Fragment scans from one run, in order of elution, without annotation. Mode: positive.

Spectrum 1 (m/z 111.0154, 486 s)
peaks <- data.frame(mz = c(88.0034, 109.0150, 98.0059, 100.0072),
  intensity = c(999, 640, 620, 446))

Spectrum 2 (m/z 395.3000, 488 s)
peaks <- data.frame(mz = c(122.9639, 333.8029, 353.2853, 393.1792, 267.0556),
  intensity = c(999, 520, 480, 400, 340))

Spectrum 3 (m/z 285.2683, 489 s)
peaks <- data.frame(mz = c(281.8960, 247.2412, 103.0764, 201.1873, 183.1698, 243.8871, 261.8901, 137.1285, 149.1318, 227.0575, 111.0800, 281.0546, 267.0695),
  intensity = c(999, 634, 628, 615, 602, 551, 512, 500, 442, 436, 327, 250, 205))

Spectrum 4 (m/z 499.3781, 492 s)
peaks <- data.frame(mz = c(419.3643, 399.2859, 162.9025, 455.9791, 313.2758, 227.0942, 446.7388, 173.1513, 300.8232, 367.3394, 326.9073, 497.2793, 184.8849, 482.2372, 467.3576, 452.7687, 466.8995, 318.8948),
  intensity = c(999, 556, 494, 459, 382, 372, 367, 352, 336, 326, 311, 311, 285, 275, 255, 250, 224, 204))

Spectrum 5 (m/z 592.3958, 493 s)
peaks <- data.frame(mz = c(157.1218, 99.0790, 175.1301, 117.0900, 233.1731, 215.1660, 115.0729, 158.1277, 235.1593, 206.1366, 331.2400, 487.3236, 488.3197, 81.0257, 295.1932, 176.1377, 371.2422, 545.3691),
  intensity = c(999, 746, 635, 570, 552, 196, 193, 193, 176, 176, 156, 145, 134, 112, 106, 105, 97, 96))

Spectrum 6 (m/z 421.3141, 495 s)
peaks <- data.frame(mz = c(162.9040, 168.0645, 308.9101, 212.0617, 419.3447, 395.2223, 207.0743, 148.1066, 206.8288, 349.7488, 361.2684, 409.7967),
  intensity = c(999, 648, 531, 495, 468, 450, 378, 162, 162, 162, 162, 99))

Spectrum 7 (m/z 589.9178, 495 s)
peaks <- data.frame(mz = c(157.1206, 233.1702, 175.1371, 99.0791, 215.1662, 81.0297, 117.0897, 371.2409, 101.0982, 159.1323, 349.2560, 215.1187, 81.0677, 293.2023, 195.1427, 99.0656, 274.2056, 522.3044),
  intensity = c(999, 496, 450, 413, 407, 346, 340, 323, 285, 281, 260, 212, 201, 199, 197, 195, 193, 193))

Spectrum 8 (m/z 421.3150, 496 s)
peaks <- data.frame(mz = c(161.0187, 364.7980, 255.2172, 382.9567, 324.8052, 335.7874, 419.2328, 222.9092, 401.7884, 358.8385, 256.8841, 283.2355, 303.7906, 361.9500),
  intensity = c(999, 950, 940, 793, 735, 715, 627, 558, 549, 216, 176, 176, 176, 176))

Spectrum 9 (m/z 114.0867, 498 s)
peaks <- data.frame(mz = c(114.0893, 113.1090, 114.0624),
  intensity = c(999, 235, 151))

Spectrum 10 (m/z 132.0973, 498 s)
peaks <- data.frame(mz = c(124.9631, 120.9669),
  intensity = c(999, 749))

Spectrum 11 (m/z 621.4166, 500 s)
peaks <- data.frame(mz = c(157.1222, 117.0909, 175.1305, 99.0784, 233.1717, 413.2636, 115.0760, 158.1256, 101.0955, 215.1609, 264.1800, 177.1160, 487.3231, 349.2523, 81.0318, 206.1392, 603.4006, 429.2830),
  intensity = c(999, 428, 422, 406, 327, 208, 207, 202, 179, 155, 153, 130, 122, 116, 113, 110, 100, 99))

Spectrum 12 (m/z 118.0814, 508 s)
peaks <- data.frame(mz = c(118.0865, 118.1223),
  intensity = c(999, 144))

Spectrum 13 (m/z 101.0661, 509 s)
peaks <- data.frame(mz = c(98.0051),
  intensity = c(999))

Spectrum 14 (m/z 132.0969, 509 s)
peaks <- data.frame(mz = c(86.0974, 87.1005, 120.9674, 115.9651),
  intensity = c(999, 586, 354, 236))

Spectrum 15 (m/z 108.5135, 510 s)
peaks <- data.frame(mz = c(108.0761),
  intensity = c(999))

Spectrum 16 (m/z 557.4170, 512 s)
peaks <- data.frame(mz = c(188.0997, 168.1789, 265.2444, 240.8802, 260.8870, 361.2653, 184.8877, 187.0796, 555.4446, 482.7613, 488.8964, 430.2641, 554.4379, 542.8222, 555.4921, 291.0873, 342.7636, 342.8029),
  intensity = c(999, 720, 720, 714, 605, 592, 564, 523, 503, 489, 489, 442, 381, 374, 374, 353, 353, 333))

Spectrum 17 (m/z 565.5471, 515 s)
peaks <- data.frame(mz = c(282.2791, 310.3115, 327.3347, 311.3170, 283.2783, 281.2913, 299.3009, 309.3311, 233.1703, 87.0435, 312.3176, 371.2361, 216.1777, 300.3095, 546.0743, 511.1591, 282.1219, 415.7604),
  intensity = c(999, 848, 250, 199, 193, 181, 167, 95, 80, 75, 65, 64, 62, 60, 60, 59, 52, 52))

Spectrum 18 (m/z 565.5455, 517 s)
peaks <- data.frame(mz = c(282.2795, 310.3084, 299.3068, 281.2953, 283.2821, 327.3382, 309.3253, 311.3213, 115.0745, 117.0878, 563.6887, 285.8166, 81.0283, 341.8037, 175.1384, 300.3118, 418.9883, 109.0631),
  intensity = c(999, 961, 602, 585, 364, 272, 267, 225, 155, 138, 89, 82, 79, 78, 77, 77, 75, 71))

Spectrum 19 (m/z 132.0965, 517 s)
peaks <- data.frame(mz = c(86.0944, 112.0180, 89.0755),
  intensity = c(999, 381, 78))

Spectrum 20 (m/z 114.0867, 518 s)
peaks <- data.frame(mz = c(114.0888, 113.0710, 114.0573),
  intensity = c(999, 147, 119))

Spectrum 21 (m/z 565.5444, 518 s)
peaks <- data.frame(mz = c(282.2789, 310.3087, 281.2965, 299.3048, 327.3343, 283.2832, 309.3247, 328.3421, 311.3108, 555.4493, 175.1336, 226.9496, 239.1504, 117.0893, 405.7706, 236.0358, 325.8063, 429.3547),
  intensity = c(999, 740, 308, 250, 230, 188, 133, 90, 88, 86, 76, 73, 62, 56, 53, 52, 51, 50))

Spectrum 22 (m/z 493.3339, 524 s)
peaks <- data.frame(mz = c(327.2556, 328.2614, 349.2381, 360.7679, 190.8976, 351.1551, 309.2668, 318.9844, 97.1001),
  intensity = c(999, 416, 305, 295, 288, 264, 243, 232, 184))

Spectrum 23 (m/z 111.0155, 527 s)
peaks <- data.frame(mz = c(97.0101, 88.0020, 83.9966, 97.9522, 107.0127),
  intensity = c(999, 866, 757, 757, 734))

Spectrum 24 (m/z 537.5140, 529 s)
peaks <- data.frame(mz = c(282.2788, 299.3043, 283.2821, 281.2951, 300.3084, 499.2760, 255.2524, 165.1573, 519.5374, 282.3196, 282.3465),
  intensity = c(999, 348, 198, 141, 96, 61, 47, 35, 33, 31, 30))

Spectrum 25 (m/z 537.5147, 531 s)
peaks <- data.frame(mz = c(282.2801, 281.2926, 299.3064, 283.2826, 300.3075, 254.2478),
  intensity = c(999, 341, 251, 139, 55, 46))

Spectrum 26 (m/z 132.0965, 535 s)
peaks <- data.frame(mz = c(86.0955, 99.5112, 108.5171, 109.5147, 86.1419),
  intensity = c(999, 858, 504, 432, 50))

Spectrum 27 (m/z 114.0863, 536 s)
peaks <- data.frame(mz = c(114.0891, 114.0497, 114.1198),
  intensity = c(999, 256, 208))

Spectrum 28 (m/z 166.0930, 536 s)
peaks <- data.frame(mz = c(166.0960, 149.0856, 124.0835, 150.0507),
  intensity = c(999, 250, 223, 203))

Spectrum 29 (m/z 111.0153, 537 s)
peaks <- data.frame(mz = c(100.0120),
  intensity = c(999))

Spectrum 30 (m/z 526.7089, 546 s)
peaks <- data.frame(mz = c(190.8991, 510.9892, 164.9320, 283.2342, 210.1308, 458.7852, 524.9749, 524.8607, 493.3980, 191.9016, 390.2570, 447.3369, 376.8142, 205.0731, 483.4024, 355.0275, 330.8252),
  intensity = c(999, 277, 218, 200, 195, 172, 151, 149, 146, 141, 133, 131, 125, 120, 59, 49, 46))

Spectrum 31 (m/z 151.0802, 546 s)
peaks <- data.frame(mz = c(110.0679),
  intensity = c(999))

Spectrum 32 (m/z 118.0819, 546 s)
peaks <- data.frame(mz = c(118.0867, 118.0220, 118.5698),
  intensity = c(999, 176, 67))

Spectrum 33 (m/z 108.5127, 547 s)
peaks <- data.frame(mz = c(80.7041),
  intensity = c(999))

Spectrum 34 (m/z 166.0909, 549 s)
peaks <- data.frame(mz = c(166.0949, 148.0882, 125.0821, 124.0870),
  intensity = c(999, 441, 345, 102))

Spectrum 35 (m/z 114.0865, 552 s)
peaks <- data.frame(mz = c(100.0050),
  intensity = c(999))

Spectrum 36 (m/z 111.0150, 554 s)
peaks <- data.frame(mz = c(87.0041),
  intensity = c(999))

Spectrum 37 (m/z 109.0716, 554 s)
peaks <- data.frame(mz = c(109.0744, 81.0533),
  intensity = c(999, 97))

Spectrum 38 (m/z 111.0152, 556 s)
peaks <- data.frame(mz = c(100.9491),
  intensity = c(999))

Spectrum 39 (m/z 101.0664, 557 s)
peaks <- data.frame(mz = c(97.0980),
  intensity = c(999))

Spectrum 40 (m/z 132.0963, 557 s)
peaks <- data.frame(mz = c(100.0114, 86.1029, 112.0183, 85.9711),
  intensity = c(999, 991, 821, 768))

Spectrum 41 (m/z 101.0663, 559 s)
peaks <- data.frame(mz = c(101.0701, 100.0721),
  intensity = c(999, 174))

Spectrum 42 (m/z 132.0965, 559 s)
peaks <- data.frame(mz = c(86.0938, 100.0146, 117.9590, 112.0144),
  intensity = c(999, 379, 308, 102))

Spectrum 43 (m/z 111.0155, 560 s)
peaks <- data.frame(mz = c(95.0591),
  intensity = c(999))

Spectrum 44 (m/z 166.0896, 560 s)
peaks <- data.frame(mz = c(124.1022, 83.0564, 107.0602, 137.1066, 148.0850, 125.0574, 137.0890, 127.0363, 119.9553),
  intensity = c(999, 971, 908, 844, 605, 528, 521, 478, 443))

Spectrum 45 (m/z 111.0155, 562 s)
peaks <- data.frame(mz = c(110.0711, 111.0832, 111.0630),
  intensity = c(999, 182, 110))

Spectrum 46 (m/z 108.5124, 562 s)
peaks <- data.frame(mz = c(92.0460),
  intensity = c(999))

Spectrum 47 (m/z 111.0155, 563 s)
peaks <- data.frame(mz = c(94.0632),
  intensity = c(999))

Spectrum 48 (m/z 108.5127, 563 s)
peaks <- data.frame(mz = c(99.5087),
  intensity = c(999))

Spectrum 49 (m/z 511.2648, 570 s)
peaks <- data.frame(mz = c(142.9366, 469.3781, 160.9460, 184.8863, 197.0751, 489.8022, 136.0444, 143.9405, 168.1053, 385.3014, 470.3805, 258.9575, 298.9880, 226.9497, 144.9292, 442.2969, 467.7921, 445.0216),
  intensity = c(999, 251, 155, 112, 94, 80, 79, 79, 78, 75, 64, 61, 61, 52, 51, 50, 46, 41))

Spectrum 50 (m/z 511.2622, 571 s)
peaks <- data.frame(mz = c(142.9373, 143.9367, 208.8991, 470.3784, 160.9480, 469.3798, 176.0744, 487.3861, 148.9798, 133.0908, 475.4429, 282.2846, 362.2434, 454.7832, 371.7610, 509.4069),
  intensity = c(999, 135, 90, 83, 63, 60, 58, 54, 51, 45, 44, 40, 38, 38, 34, 33))

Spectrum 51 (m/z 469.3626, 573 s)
peaks <- data.frame(mz = c(287.1945, 137.1375, 154.0803, 383.1864, 235.1349, 287.1678, 466.1659),
  intensity = c(999, 805, 767, 759, 612, 341, 155))

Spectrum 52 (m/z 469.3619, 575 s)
peaks <- data.frame(mz = c(273.1349, 467.8281, 467.3966, 452.4410, 287.1854, 212.2088, 467.3576, 398.9594, 344.3105, 450.8534, 344.6937, 342.1918, 281.3142, 265.0396, 390.2556, 423.8940),
  intensity = c(999, 876, 829, 612, 603, 565, 481, 462, 424, 414, 396, 330, 283, 188, 179, 160))

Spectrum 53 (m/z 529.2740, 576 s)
peaks <- data.frame(mz = c(142.9372, 511.2847, 512.3170, 191.9064, 226.9537, 208.9212, 233.1896, 284.8093, 158.9119, 160.9493, 196.8651, 344.8060, 227.1960, 363.2176, 512.2750, 488.3743, 516.4204, 142.1811),
  intensity = c(999, 545, 212, 204, 199, 165, 146, 142, 115, 113, 110, 110, 101, 101, 87, 77, 75, 72))

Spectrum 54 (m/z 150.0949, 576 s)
peaks <- data.frame(mz = c(109.1032),
  intensity = c(999))

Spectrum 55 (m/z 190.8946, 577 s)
peaks <- data.frame(mz = c(125.0751, 133.0872),
  intensity = c(999, 636))

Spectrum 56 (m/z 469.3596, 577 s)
peaks <- data.frame(mz = c(96.9182, 287.1722, 467.2508, 132.9834, 245.9790, 286.8717, 256.1045, 277.0963, 243.0025, 418.6686),
  intensity = c(999, 966, 955, 899, 876, 820, 730, 595, 202, 202))

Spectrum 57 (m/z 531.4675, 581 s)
peaks <- data.frame(mz = c(511.2920, 142.9398, 529.3005, 512.2728, 294.9344, 205.9832, 190.8991, 512.4274, 443.7871, 419.2649, 144.9327, 349.2266, 493.9019, 225.1020, 181.0584, 487.3619, 159.0321, 358.7433),
  intensity = c(999, 921, 609, 541, 479, 473, 453, 406, 369, 354, 343, 297, 297, 260, 213, 192, 135, 104))

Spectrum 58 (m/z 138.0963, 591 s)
peaks <- data.frame(mz = c(137.1069, 138.1004, 137.0862, 138.2094),
  intensity = c(999, 664, 266, 33))

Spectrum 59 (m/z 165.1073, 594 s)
peaks <- data.frame(mz = c(165.1106, 124.0904, 125.0827, 85.0748),
  intensity = c(999, 164, 104, 96))

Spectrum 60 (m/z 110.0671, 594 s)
peaks <- data.frame(mz = c(100.0148),
  intensity = c(999))

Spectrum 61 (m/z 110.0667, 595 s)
peaks <- data.frame(mz = c(110.0698, 97.0078),
  intensity = c(999, 35))

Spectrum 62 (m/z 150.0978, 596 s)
peaks <- data.frame(mz = c(150.1006, 133.0760, 109.0779, 134.0641, 110.0847, 125.9690, 108.0771, 134.1275, 82.9457),
  intensity = c(999, 166, 144, 135, 131, 107, 99, 90, 83))

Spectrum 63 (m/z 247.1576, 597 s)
peaks <- data.frame(mz = c(124.0861, 125.0925, 174.8975, 181.9686, 126.0892, 188.9183, 161.9908, 207.1558, 165.1153, 217.1296, 176.8530, 148.0884, 124.8382),
  intensity = c(999, 149, 108, 105, 102, 97, 95, 92, 78, 75, 67, 60, 33))

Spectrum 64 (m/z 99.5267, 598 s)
peaks <- data.frame(mz = c(88.0226, 79.0169, 97.0272, 97.0076, 87.0022, 96.0073, 98.0034, 78.9955, 82.9938, 74.9362, 89.9867, 92.9484),
  intensity = c(999, 344, 340, 230, 166, 115, 52, 39, 36, 35, 32, 32))

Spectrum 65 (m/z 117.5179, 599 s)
peaks <- data.frame(mz = c(114.0237, 100.0241, 108.9588),
  intensity = c(999, 749, 514))

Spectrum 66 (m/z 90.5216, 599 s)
peaks <- data.frame(mz = c(88.0223, 79.0169, 87.0076),
  intensity = c(999, 196, 153))

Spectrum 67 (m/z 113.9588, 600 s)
peaks <- data.frame(mz = c(90.9467, 90.0176, 111.0164, 108.9592, 91.9523),
  intensity = c(999, 267, 253, 229, 178))

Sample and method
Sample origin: Homo sapiens
MS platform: maXis
Preparation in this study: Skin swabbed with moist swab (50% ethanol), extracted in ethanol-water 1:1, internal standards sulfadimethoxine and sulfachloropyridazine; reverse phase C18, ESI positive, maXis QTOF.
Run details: material: facial skin swab; extract: ethanol-water 1:1; method: C18 reverse phase, ESI positive, maXis; clinical group: healthy
Dataset: Shiseido skin samples
